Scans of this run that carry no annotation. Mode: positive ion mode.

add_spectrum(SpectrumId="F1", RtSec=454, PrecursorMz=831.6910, peaks={748.615: 999, 721.506: 748, 831.685: 327, 184.073: 268, 748.527: 130, 385.273: 45, 185.076: 37, 747.613: 36})

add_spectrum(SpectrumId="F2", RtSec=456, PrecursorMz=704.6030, peaks={313.275: 999, 392.294: 627, 685.438: 399, 563.541: 264, 436.283: 61, 686.549: 48, 294.316: 46, 307.300: 44, 257.247: 22, 702.336: 21})

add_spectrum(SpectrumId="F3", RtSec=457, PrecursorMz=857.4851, peaks={857.486: 999, 195.036: 563, 822.645: 311, 787.607: 152, 681.583: 27, 746.610: 24, 184.073: 21, 763.582: 17, 116.968: 15})

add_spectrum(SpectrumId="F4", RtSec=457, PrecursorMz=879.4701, peaks={857.486: 999, 195.036: 506, 879.468: 397, 685.438: 392, 822.652: 79, 787.604: 65, 217.018: 50, 819.545: 41, 822.625: 37})

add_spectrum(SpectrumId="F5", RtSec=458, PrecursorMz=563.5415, peaks={563.539: 999, 429.375: 826, 264.268: 362, 307.300: 119, 282.279: 85, 278.285: 75, 265.271: 71, 544.546: 55, 252.270: 55, 289.290: 34, 165.089: 30, 275.221: 26, 163.111: 25, 191.106: 22, 371.062: 21, 247.243: 19, 411.364: 18, 292.305: 18, 81.072: 17, 135.117: 17})

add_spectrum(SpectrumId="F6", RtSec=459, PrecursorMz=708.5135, peaks={669.543: 999, 708.512: 427, 665.462: 337, 663.454: 267, 609.401: 154, 495.267: 130, 607.391: 123, 497.273: 113, 551.326: 107, 665.517: 99, 553.338: 89, 313.252: 79, 496.272: 74, 339.291: 73, 552.329: 61, 387.288: 51, 608.398: 49, 651.535: 43, 440.202: 33, 667.428: 26})

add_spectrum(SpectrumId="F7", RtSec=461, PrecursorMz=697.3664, peaks={691.528: 999, 686.569: 334, 641.513: 320, 697.367: 285, 669.546: 203, 339.290: 79, 686.452: 61, 651.541: 60, 387.287: 58, 657.487: 31, 582.547: 28, 691.630: 26, 576.510: 26, 295.242: 22})

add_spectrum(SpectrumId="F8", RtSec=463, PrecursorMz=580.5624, peaks={562.558: 999, 462.298: 855, 264.267: 615, 544.549: 131, 252.272: 121, 562.521: 97, 282.281: 91, 532.538: 50, 560.782: 39, 265.248: 35, 250.262: 34, 155.006: 34, 278.287: 27})

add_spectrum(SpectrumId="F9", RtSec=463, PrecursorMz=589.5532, peaks={589.555: 999, 562.559: 231, 264.269: 217, 580.541: 215, 307.298: 190, 462.299: 181, 252.269: 34, 544.546: 31, 265.255: 30, 571.548: 28, 135.117: 26, 149.134: 21, 587.690: 20, 282.284: 20, 562.508: 17, 308.294: 17, 289.288: 16, 247.240: 15, 55.058: 13, 81.071: 12, 163.148: 11, 69.036: 10, 395.072: 9, 95.086: 8, 562.520: 8, 580.611: 8, 97.066: 7, 298.309: 7})

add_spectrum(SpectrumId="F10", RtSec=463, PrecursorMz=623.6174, peaks={620.600: 999, 264.270: 538, 589.557: 428, 602.585: 219, 620.539: 211, 563.508: 153, 602.529: 133, 623.610: 105, 252.268: 83, 590.591: 76, 562.558: 60, 282.279: 57, 598.542: 54, 313.275: 52, 462.303: 46, 325.279: 44, 602.554: 39, 299.263: 39, 580.557: 38, 339.285: 31, 340.301: 29, 59.063: 28, 510.481: 26, 307.296: 22})

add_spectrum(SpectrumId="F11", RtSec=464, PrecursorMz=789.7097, peaks={184.074: 999, 774.640: 466, 185.077: 251, 731.581: 105, 186.078: 85, 756.591: 72, 771.667: 55, 748.625: 53, 787.179: 50, 774.543: 24, 339.289: 24})

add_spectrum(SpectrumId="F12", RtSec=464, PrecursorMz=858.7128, peaks={826.645: 999, 858.716: 837, 813.687: 813, 808.668: 631, 628.606: 307, 646.617: 271, 184.074: 259, 264.270: 143, 795.683: 107, 685.601: 95, 826.575: 58, 767.558: 54, 826.546: 39, 59.064: 39, 800.667: 37, 616.600: 37, 782.648: 32, 630.620: 31, 627.530: 28, 252.268: 28, 768.578: 28, 195.036: 27, 282.279: 24, 627.511: 22})

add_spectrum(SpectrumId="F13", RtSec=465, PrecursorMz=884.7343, peaks={858.718: 999, 826.651: 856, 808.667: 577, 813.687: 485, 884.726: 467, 646.622: 224, 628.602: 171, 685.598: 119, 782.661: 111, 184.072: 94, 800.630: 87, 616.601: 85, 602.580: 80, 826.712: 75, 264.271: 69, 858.509: 62, 858.554: 60, 620.601: 57, 795.675: 50, 858.608: 49, 826.544: 41, 800.669: 40, 195.037: 36, 767.565: 33, 736.613: 32, 630.622: 30, 59.065: 29, 627.532: 28})

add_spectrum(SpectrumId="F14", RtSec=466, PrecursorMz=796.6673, peaks={184.073: 999, 787.671: 960, 778.658: 203, 616.604: 100, 769.663: 70, 655.570: 68, 262.252: 57, 737.544: 26})

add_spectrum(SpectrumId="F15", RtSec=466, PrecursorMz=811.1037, peaks={750.579: 999, 751.582: 786, 626.586: 657, 627.591: 460, 184.073: 394, 617.182: 149, 792.674: 121, 630.619: 88, 264.268: 58, 629.603: 47, 616.178: 38, 648.624: 25})

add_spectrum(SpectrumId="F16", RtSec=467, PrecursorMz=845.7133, peaks={835.671: 999, 787.671: 705, 776.596: 486, 652.602: 347, 845.720: 146, 184.073: 135, 787.589: 34, 835.604: 23})

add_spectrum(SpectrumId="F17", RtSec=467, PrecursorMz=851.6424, peaks={851.646: 999, 787.666: 858, 835.670: 223, 792.568: 143, 184.073: 100, 845.719: 93, 776.594: 90, 845.665: 67, 652.605: 57, 786.600: 27, 793.675: 24})

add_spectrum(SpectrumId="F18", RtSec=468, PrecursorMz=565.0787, peaks={371.055: 999, 195.035: 250, 329.008: 128, 565.082: 74, 310.997: 51, 268.948: 27, 353.045: 23})

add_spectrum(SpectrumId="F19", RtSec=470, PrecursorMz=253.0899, peaks={195.036: 999, 59.063: 447, 116.968: 411, 253.090: 65, 134.977: 35, 152.988: 25, 88.937: 23})

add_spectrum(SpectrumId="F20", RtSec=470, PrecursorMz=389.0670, peaks={195.036: 999, 371.055: 177, 116.968: 109, 389.064: 47})

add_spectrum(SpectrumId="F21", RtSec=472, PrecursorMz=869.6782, peaks={793.677: 999, 792.675: 856, 630.619: 356, 631.622: 336, 811.689: 262, 811.605: 167, 810.684: 153, 59.063: 150, 264.269: 145, 810.602: 129, 612.611: 105, 613.615: 77, 866.983: 52, 648.632: 49, 649.635: 43, 184.073: 42, 265.272: 38})

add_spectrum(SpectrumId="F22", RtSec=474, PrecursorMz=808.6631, peaks={806.648: 999, 808.658: 591, 792.667: 203, 184.073: 123, 628.601: 102, 667.603: 76, 749.511: 61, 262.253: 49, 625.518: 48, 646.615: 31, 766.656: 26, 747.495: 23, 630.618: 20, 651.536: 20})

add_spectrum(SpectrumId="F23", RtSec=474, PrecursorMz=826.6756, peaks={808.664: 999, 826.667: 565, 808.594: 523, 806.649: 318, 628.604: 172, 806.589: 142, 646.616: 119, 184.072: 116, 749.513: 98, 262.254: 86, 625.521: 77, 667.606: 67, 630.616: 39, 792.663: 32, 603.533: 27, 616.601: 24, 808.520: 21})

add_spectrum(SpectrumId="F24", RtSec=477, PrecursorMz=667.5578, peaks={650.527: 999, 645.550: 668, 615.535: 485, 650.591: 249, 632.629: 222, 644.537: 200, 353.308: 132, 577.520: 131, 337.272: 117, 387.290: 93, 650.621: 92, 339.291: 83, 649.630: 80, 388.293: 78, 263.256: 70, 628.549: 69, 650.431: 67, 327.291: 66, 552.506: 59, 627.537: 58, 633.557: 55, 313.271: 51, 363.289: 49, 644.574: 46, 665.427: 43, 644.596: 41, 383.316: 32, 650.140: 32})

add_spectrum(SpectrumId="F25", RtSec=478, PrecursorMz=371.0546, peaks={339.291: 999, 195.036: 359, 371.054: 332, 329.007: 86, 116.968: 51, 310.994: 33, 268.949: 24})

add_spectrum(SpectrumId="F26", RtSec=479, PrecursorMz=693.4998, peaks={691.529: 999, 693.503: 480, 633.477: 383, 686.573: 354, 341.306: 303, 653.559: 279, 686.202: 161, 59.063: 155, 321.210: 123, 651.538: 91, 669.554: 89, 339.221: 85, 691.654: 77, 548.473: 52, 691.150: 43, 691.600: 43, 576.500: 40, 385.276: 37, 381.302: 36, 295.200: 36, 691.281: 35, 380.288: 34, 379.286: 33, 377.239: 32, 293.228: 30, 578.516: 29, 382.309: 29, 360.037: 29})

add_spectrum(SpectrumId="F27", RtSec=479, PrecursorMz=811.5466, peaks={801.689: 999, 184.074: 735, 793.679: 733, 631.623: 273, 617.512: 115, 262.254: 103, 752.596: 71, 613.613: 67, 263.257: 65, 630.624: 57, 783.674: 49, 217.019: 47, 617.183: 43, 649.635: 42, 811.535: 41, 792.672: 33, 628.599: 25})

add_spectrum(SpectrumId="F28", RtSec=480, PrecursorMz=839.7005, peaks={811.669: 999, 793.677: 997, 801.682: 530, 811.610: 509, 631.622: 378, 184.073: 307, 262.254: 220, 780.569: 181, 752.592: 172, 617.511: 129, 617.183: 114, 613.613: 107, 263.257: 90, 630.618: 65, 645.538: 51, 217.018: 47, 628.609: 39, 612.612: 36, 656.576: 35, 615.633: 33, 649.637: 28, 628.587: 27, 811.213: 25, 810.691: 25, 792.667: 24, 280.262: 21})

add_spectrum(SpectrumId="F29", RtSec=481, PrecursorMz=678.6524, peaks={621.547: 999, 603.536: 829, 339.291: 517, 678.649: 369, 379.285: 368, 381.302: 339, 601.522: 241, 603.590: 117, 407.318: 95, 573.486: 84, 661.543: 74, 265.257: 71, 580.538: 68, 618.180: 45, 59.063: 44, 387.293: 36, 529.501: 36, 604.543: 33, 365.308: 31, 263.238: 30, 247.242: 26, 545.458: 26, 264.267: 21})

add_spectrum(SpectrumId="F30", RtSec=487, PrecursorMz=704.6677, peaks={704.667: 999, 668.598: 346, 59.063: 134, 668.532: 78, 313.275: 35, 628.605: 31, 184.075: 26, 383.320: 22, 667.530: 22, 650.650: 21, 384.321: 20, 702.458: 16, 392.295: 14, 430.301: 8, 605.568: 8, 646.628: 8, 667.632: 7})

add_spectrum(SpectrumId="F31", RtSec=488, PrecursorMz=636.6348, peaks={628.601: 999, 262.254: 263, 264.269: 215, 618.622: 77, 610.592: 57, 280.265: 44, 282.278: 32, 340.296: 21, 593.522: 21})

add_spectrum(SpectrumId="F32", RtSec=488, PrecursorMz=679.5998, peaks={629.549: 999, 664.585: 597, 671.560: 568, 574.492: 358, 367.321: 355, 408.320: 208, 337.273: 207, 647.565: 191, 407.316: 177, 382.304: 152, 381.301: 147, 406.303: 111, 662.545: 109, 628.594: 100, 405.299: 100, 383.315: 76, 384.318: 76, 602.534: 71, 365.303: 70, 573.486: 67, 313.253: 64, 339.286: 59, 341.310: 57, 636.627: 53, 387.290: 49, 59.063: 45, 671.640: 42, 380.288: 42})

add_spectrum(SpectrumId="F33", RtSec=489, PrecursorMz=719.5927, peaks={683.524: 999, 679.570: 621, 719.588: 573, 629.553: 279, 671.554: 194, 574.492: 183, 59.062: 156, 664.590: 105, 408.315: 83, 381.301: 73, 383.319: 65, 382.309: 64, 367.324: 59, 407.327: 53, 407.307: 52, 647.562: 50, 406.301: 50, 604.543: 47, 380.277: 47, 573.498: 46, 184.076: 44, 679.640: 42, 405.300: 37, 379.285: 36, 683.594: 35, 384.315: 34, 659.497: 33, 602.512: 31})

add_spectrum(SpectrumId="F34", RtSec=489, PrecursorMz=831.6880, peaks={831.692: 999, 813.692: 909, 820.666: 742, 651.639: 203, 633.629: 163, 650.637: 96, 632.624: 80, 649.634: 76, 184.072: 73, 631.622: 70, 265.271: 62, 669.653: 60, 264.268: 56, 812.688: 50, 780.672: 40, 811.689: 29, 266.274: 27, 762.605: 25, 621.636: 23, 618.619: 19, 820.533: 19})

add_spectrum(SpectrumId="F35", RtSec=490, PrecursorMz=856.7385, peaks={856.731: 999, 813.692: 926, 831.690: 742, 651.638: 215, 633.629: 172, 831.590: 133, 820.668: 124, 780.674: 113, 632.625: 89, 631.622: 84, 649.634: 74, 650.636: 71, 184.072: 66, 264.268: 59, 265.272: 55, 796.551: 50, 618.618: 48, 798.680: 43, 669.652: 40, 811.692: 37, 838.705: 31, 266.276: 29, 635.645: 27, 812.693: 25, 620.631: 19})

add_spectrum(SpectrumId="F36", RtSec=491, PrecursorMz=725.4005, peaks={648.631: 999, 264.269: 785, 725.398: 591, 630.619: 480, 252.269: 174, 618.618: 144, 282.281: 102, 384.388: 27})

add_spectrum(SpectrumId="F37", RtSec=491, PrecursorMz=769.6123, peaks={725.395: 999, 648.628: 384, 628.539: 288, 630.621: 177, 264.270: 95, 725.515: 94, 618.617: 69, 577.515: 56, 59.063: 50, 665.009: 37, 351.365: 35, 725.020: 28, 184.073: 26, 752.584: 26, 282.281: 24, 627.537: 21})

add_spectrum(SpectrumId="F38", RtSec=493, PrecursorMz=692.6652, peaks={593.596: 999, 692.665: 831, 310.313: 710, 59.063: 262, 309.329: 245, 327.337: 217, 577.521: 155, 593.544: 118, 593.498: 94, 674.639: 50, 370.311: 50, 338.347: 47, 195.034: 45})

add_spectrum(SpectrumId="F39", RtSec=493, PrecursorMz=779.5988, peaks={779.599: 999, 758.580: 804, 339.291: 118, 183.065: 110, 184.073: 93, 420.325: 68, 617.587: 32, 597.542: 27, 367.323: 18})

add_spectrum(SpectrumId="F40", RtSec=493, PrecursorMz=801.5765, peaks={184.074: 999, 779.600: 570, 758.577: 127, 801.569: 93, 639.649: 55, 783.676: 52, 621.643: 32, 799.149: 30})

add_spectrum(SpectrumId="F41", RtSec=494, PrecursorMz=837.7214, peaks={778.610: 999, 654.617: 514, 810.685: 80, 630.621: 46, 835.033: 44, 648.631: 40, 828.687: 37, 264.271: 21})

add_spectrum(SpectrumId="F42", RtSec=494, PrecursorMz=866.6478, peaks={837.684: 999, 778.611: 693, 654.617: 524, 866.653: 272, 808.587: 30})

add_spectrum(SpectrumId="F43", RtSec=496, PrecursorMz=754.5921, peaks={704.582: 999, 754.596: 470, 599.503: 297, 407.316: 257, 409.332: 115, 687.553: 107, 405.302: 92, 433.331: 39, 669.548: 25})

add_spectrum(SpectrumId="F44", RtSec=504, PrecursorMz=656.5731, peaks={656.574: 999, 619.528: 939, 579.533: 491, 551.495: 272, 382.304: 200, 383.308: 182, 384.320: 117, 341.306: 103, 313.276: 88, 381.301: 77, 385.322: 76, 550.489: 67, 614.572: 65, 580.543: 53, 356.289: 28, 355.289: 21, 357.288: 20})

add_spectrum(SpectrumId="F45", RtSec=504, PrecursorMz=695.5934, peaks={695.585: 999, 690.607: 438, 656.575: 352, 341.306: 275, 673.576: 260, 580.536: 215, 59.063: 192, 619.528: 191, 389.308: 179, 655.568: 174, 579.537: 91, 383.311: 77, 551.497: 75, 315.269: 69, 550.500: 47, 384.325: 40, 382.304: 33, 297.259: 30, 385.325: 26, 635.482: 18, 381.298: 17, 575.510: 17, 690.539: 16, 217.198: 16, 656.650: 12, 287.274: 12, 614.605: 11, 579.576: 11})

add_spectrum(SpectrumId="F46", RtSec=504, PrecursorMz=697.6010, peaks={695.575: 999, 580.538: 168, 656.575: 148, 690.603: 142, 673.575: 111, 341.309: 87, 619.526: 77, 655.571: 50, 389.308: 48, 579.534: 44, 551.500: 41, 550.512: 27, 690.639: 23, 383.311: 23, 341.234: 20, 59.064: 20})

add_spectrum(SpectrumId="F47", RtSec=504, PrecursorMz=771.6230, peaks={695.576: 999, 771.612: 777, 580.536: 251, 697.564: 207, 690.604: 190, 656.574: 180, 673.585: 108, 579.526: 106, 619.525: 95, 389.305: 89, 697.535: 75, 655.572: 71, 341.306: 64, 635.477: 57, 697.621: 56, 697.478: 55, 59.064: 54, 697.523: 43, 551.488: 42, 695.508: 33, 369.346: 29, 677.667: 28, 575.509: 25, 690.684: 24, 656.627: 23, 655.595: 23, 697.508: 22})

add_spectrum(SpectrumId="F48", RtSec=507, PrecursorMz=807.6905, peaks={706.682: 999, 807.685: 122, 184.073: 112, 706.592: 79, 630.620: 40})

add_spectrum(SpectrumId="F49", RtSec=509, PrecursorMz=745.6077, peaks={721.610: 999, 685.544: 321, 721.515: 167, 704.580: 107, 604.540: 43, 383.315: 29, 184.073: 27, 661.506: 23, 575.508: 22})

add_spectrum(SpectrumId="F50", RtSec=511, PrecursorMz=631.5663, peaks={262.253: 999, 264.269: 911, 612.606: 258, 263.257: 250, 265.271: 235, 613.611: 176, 280.264: 150, 282.281: 138, 252.269: 95, 250.254: 87, 600.609: 56, 601.617: 42, 283.282: 32, 368.391: 32, 629.588: 29, 253.272: 28, 251.256: 28, 287.235: 27, 628.647: 26, 281.268: 25, 613.552: 21})

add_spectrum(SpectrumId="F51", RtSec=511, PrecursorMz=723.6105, peaks={671.611: 999, 630.620: 483, 671.546: 125, 723.619: 118, 648.631: 78, 262.252: 71, 631.631: 47, 264.266: 43, 631.570: 43, 59.063: 41, 612.603: 31})

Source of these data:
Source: Rattus norvegicus
Preparation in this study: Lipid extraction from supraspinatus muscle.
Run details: material: supraspinatus muscle; health: rotator cuff tear; time: 30 days after surgery; setting: left shoulder
Project: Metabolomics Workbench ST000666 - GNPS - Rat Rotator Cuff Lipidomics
